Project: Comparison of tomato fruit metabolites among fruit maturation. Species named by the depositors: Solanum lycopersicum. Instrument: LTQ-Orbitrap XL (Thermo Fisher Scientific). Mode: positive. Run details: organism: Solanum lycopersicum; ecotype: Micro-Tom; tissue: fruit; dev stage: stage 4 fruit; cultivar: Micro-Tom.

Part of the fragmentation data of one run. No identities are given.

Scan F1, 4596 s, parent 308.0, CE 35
#Peak m/z;Relative
298.8;100
287.7;57

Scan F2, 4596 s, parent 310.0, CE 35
#Peak m/z;Relative
306.9;80
292.8;24
281.9;100
267.9;52

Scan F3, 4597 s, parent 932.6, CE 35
#Peak m/z;Relative
914.1;3
912.6;1
752.3;27
751.4;9
750.5;3
749.5;2
735.1;8
734.2;1
590.8;100
573.0;9
375.3;1
334.8;9
312.8;8

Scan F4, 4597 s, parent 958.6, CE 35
#Peak m/z;Relative
939.8;3
779.2;2
778.4;14
777.2;4
760.9;12
742.9;1
617.0;100
599.0;14
406.8;1
336.9;6

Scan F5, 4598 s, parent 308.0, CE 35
#Peak m/z;Relative
290.7;64
290.0;56
279.9;100
233.9;34
231.8;19
102.9;13

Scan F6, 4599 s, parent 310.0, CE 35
#Peak m/z;Relative
291.8;100
231.8;75
195.8;22

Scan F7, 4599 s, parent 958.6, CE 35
#Peak m/z;Relative
940.4;1
939.3;1
938.5;2
778.9;7
778.1;11
777.1;2
776.1;2
761.0;16
617.0;100
599.0;16
336.8;6

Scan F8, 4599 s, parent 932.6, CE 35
#Peak m/z;Relative
914.7;1
913.9;3
912.9;2
752.6;21
751.6;24
750.6;2
749.8;3
735.0;10
590.9;100
590.3;30
573.1;11
496.9;1
334.9;8
312.9;10

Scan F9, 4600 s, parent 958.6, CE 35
#Peak m/z;Relative
939.4;1
778.7;11
778.0;8
776.9;3
775.7;1
760.9;16
617.7;1
617.0;100
599.0;16
336.9;6

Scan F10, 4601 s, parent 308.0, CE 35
#Peak m/z;Relative
290.8;100
290.0;24
287.9;18
234.0;32

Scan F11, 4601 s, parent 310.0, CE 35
#Peak m/z;Relative
306.8;33
269.0;33
251.9;37
231.9;100

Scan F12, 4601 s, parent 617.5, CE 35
#Peak m/z;Relative
600.2;29
599.1;100
543.1;8
338.9;13
336.9;11
334.9;14

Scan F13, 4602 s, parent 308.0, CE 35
#Peak m/z;Relative
291.7;78
280.8;40
280.2;100
263.2;17

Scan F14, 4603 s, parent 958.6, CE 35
#Peak m/z;Relative
940.5;1
939.8;2
778.7;16
777.7;7
776.9;2
761.0;20
742.9;2
617.1;100
616.4;18
599.1;21
336.9;7

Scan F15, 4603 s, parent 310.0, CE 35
#Peak m/z;Relative
291.7;100
282.7;50
281.7;23
273.8;30
235.7;64
231.9;16

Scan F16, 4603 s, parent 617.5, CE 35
#Peak m/z;Relative
600.2;41
599.1;100
339.0;14
337.0;12
334.9;9

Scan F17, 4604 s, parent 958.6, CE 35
#Peak m/z;Relative
778.9;8
778.2;11
777.4;4
776.4;1
760.9;15
743.2;1
617.0;100
615.5;1
599.2;17
336.9;8

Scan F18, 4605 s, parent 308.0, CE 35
#Peak m/z;Relative
290.2;100
279.8;49
266.0;72

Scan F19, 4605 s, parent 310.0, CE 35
#Peak m/z;Relative
291.8;100
290.8;94
290.1;55
268.8;16

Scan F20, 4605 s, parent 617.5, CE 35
#Peak m/z;Relative
600.2;39
599.1;100
338.9;12
337.0;14

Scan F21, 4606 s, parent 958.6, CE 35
#Peak m/z;Relative
940.3;1
939.6;1
778.6;12
777.7;5
776.8;1
760.9;19
743.2;1
617.0;100
599.1;18
336.8;8

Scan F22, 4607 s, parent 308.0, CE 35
#Peak m/z;Relative
243.8;100

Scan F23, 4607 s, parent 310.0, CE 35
#Peak m/z;Relative
300.0;53
291.8;17
281.8;100
253.7;31
251.9;43

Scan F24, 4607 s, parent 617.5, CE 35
#Peak m/z;Relative
600.2;34
599.1;100
336.9;16
334.9;8

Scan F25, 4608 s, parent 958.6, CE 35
#Peak m/z;Relative
939.3;1
778.7;12
777.9;9
776.9;3
775.9;1
760.9;14
760.3;1
742.9;1
617.1;100
616.3;16
599.0;20
336.9;8

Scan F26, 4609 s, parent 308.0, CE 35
#Peak m/z;Relative
287.9;83
279.7;66
265.9;100
226.1;49
152.1;23

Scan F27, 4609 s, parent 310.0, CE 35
#Peak m/z;Relative
292.3;100
291.2;15
290.2;60
283.7;87
258.7;66
253.7;32

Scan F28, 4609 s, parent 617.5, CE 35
#Peak m/z;Relative
600.2;43
599.0;100
339.0;11
336.9;10

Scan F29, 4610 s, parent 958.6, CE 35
#Peak m/z;Relative
940.4;1
939.5;1
938.4;1
778.9;6
778.2;15
777.1;2
776.3;2
761.0;14
760.3;1
617.1;100
615.6;3
599.0;16
336.8;5

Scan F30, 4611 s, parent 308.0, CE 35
#Peak m/z;Relative
280.9;100

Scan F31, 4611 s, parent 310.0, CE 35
#Peak m/z;Relative
300.8;69
292.8;34
291.8;96
267.9;100

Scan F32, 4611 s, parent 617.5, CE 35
#Peak m/z;Relative
600.2;45
599.0;100
338.9;8
336.8;11
334.9;9

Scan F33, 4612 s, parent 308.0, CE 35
#Peak m/z;Relative
298.4;100
290.7;55
283.9;81

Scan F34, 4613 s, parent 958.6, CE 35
#Peak m/z;Relative
939.9;2
778.8;7
778.0;13
776.9;3
775.8;1
760.8;18
743.0;1
617.0;100
616.3;13
599.0;17
336.8;6

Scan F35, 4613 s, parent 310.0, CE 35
#Peak m/z;Relative
289.0;100
268.7;39
215.0;8

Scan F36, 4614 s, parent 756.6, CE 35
#Peak m/z;Relative
757.0;4
756.0;100

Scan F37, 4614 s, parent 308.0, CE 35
#Peak m/z;Relative
298.2;44
279.8;100
272.7;12
266.8;38
265.8;75

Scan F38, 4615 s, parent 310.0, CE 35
#Peak m/z;Relative
291.8;100
288.7;74
283.9;24
281.9;63
272.7;32
260.0;69

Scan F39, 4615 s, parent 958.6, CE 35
#Peak m/z;Relative
940.0;1
778.6;14
777.3;6
761.0;12
743.0;1
617.0;100
599.1;16
336.9;6

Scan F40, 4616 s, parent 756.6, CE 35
#Peak m/z;Relative
757.0;4
755.9;100

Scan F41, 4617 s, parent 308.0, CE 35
#Peak m/z;Relative
291.0;71
280.8;44
279.9;100
261.9;34

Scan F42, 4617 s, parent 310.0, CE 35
#Peak m/z;Relative
295.8;24
292.0;100
281.7;95

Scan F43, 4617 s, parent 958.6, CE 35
#Peak m/z;Relative
939.8;2
938.9;1
778.7;10
778.0;10
777.1;4
760.9;14
742.9;1
617.0;100
599.1;15
336.9;6

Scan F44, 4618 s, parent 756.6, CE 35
#Peak m/z;Relative
756.6;100
738.9;26

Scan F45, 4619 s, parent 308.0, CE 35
#Peak m/z;Relative
290.8;100
287.3;37
279.8;28
272.7;95
259.1;38

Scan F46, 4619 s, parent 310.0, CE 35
#Peak m/z;Relative
292.2;15
268.8;100
251.9;52

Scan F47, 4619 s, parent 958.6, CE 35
#Peak m/z;Relative
940.1;1
779.3;2
778.6;9
777.8;9
776.7;2
761.1;11
760.4;2
616.9;100
599.1;16
338.9;2
336.9;8

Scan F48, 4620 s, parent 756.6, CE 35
#Peak m/z;Relative
755.9;100

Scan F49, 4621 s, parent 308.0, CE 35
#Peak m/z;Relative
290.2;50
265.8;100
174.8;69

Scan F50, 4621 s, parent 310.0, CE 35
#Peak m/z;Relative
291.7;100
282.8;34
281.7;43
268.7;19
266.0;14

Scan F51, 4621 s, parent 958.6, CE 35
#Peak m/z;Relative
939.7;3
937.9;1
778.8;7
778.0;13
777.2;4
776.4;1
760.9;14
617.0;100
599.1;13
338.9;3
336.9;4
334.9;2

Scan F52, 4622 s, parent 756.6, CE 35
#Peak m/z;Relative
750.6;100

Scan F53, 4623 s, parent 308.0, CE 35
#Peak m/z;Relative
299.1;100
290.9;45
289.8;49
280.8;59
261.8;13

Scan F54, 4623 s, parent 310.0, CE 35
#Peak m/z;Relative
292.9;68
289.7;45
282.8;67
269.3;100
133.9;24

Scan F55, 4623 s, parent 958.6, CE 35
#Peak m/z;Relative
958.3;1
940.4;2
939.7;2
938.4;1
779.7;1
778.6;15
777.5;6
776.8;1
776.1;1
760.9;15
617.0;100
599.1;24
498.8;1
339.0;3
337.0;3
334.8;3

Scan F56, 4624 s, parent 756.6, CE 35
#Peak m/z;Relative
738.5;100
710.0;99
371.1;53

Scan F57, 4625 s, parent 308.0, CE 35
#Peak m/z;Relative
290.9;30
290.0;23
289.3;33
265.7;100
249.9;44

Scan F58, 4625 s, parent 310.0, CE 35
#Peak m/z;Relative
301.3;27
292.8;22
267.7;100
222.0;9

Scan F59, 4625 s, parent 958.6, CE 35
#Peak m/z;Relative
940.3;4
939.2;1
911.9;1
778.7;18
777.9;9
777.0;7
761.0;10
617.1;100
616.4;13
599.0;23
505.0;1
338.8;5
336.9;3
334.8;4

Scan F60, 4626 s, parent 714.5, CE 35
#Peak m/z;Relative
573.0;100

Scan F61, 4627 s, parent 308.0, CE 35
#Peak m/z;Relative
306.0;100
290.1;12

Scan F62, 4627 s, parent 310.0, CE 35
#Peak m/z;Relative
300.2;18
292.7;31
291.9;100
272.2;99

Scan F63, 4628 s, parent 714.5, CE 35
#Peak m/z;Relative
573.0;100
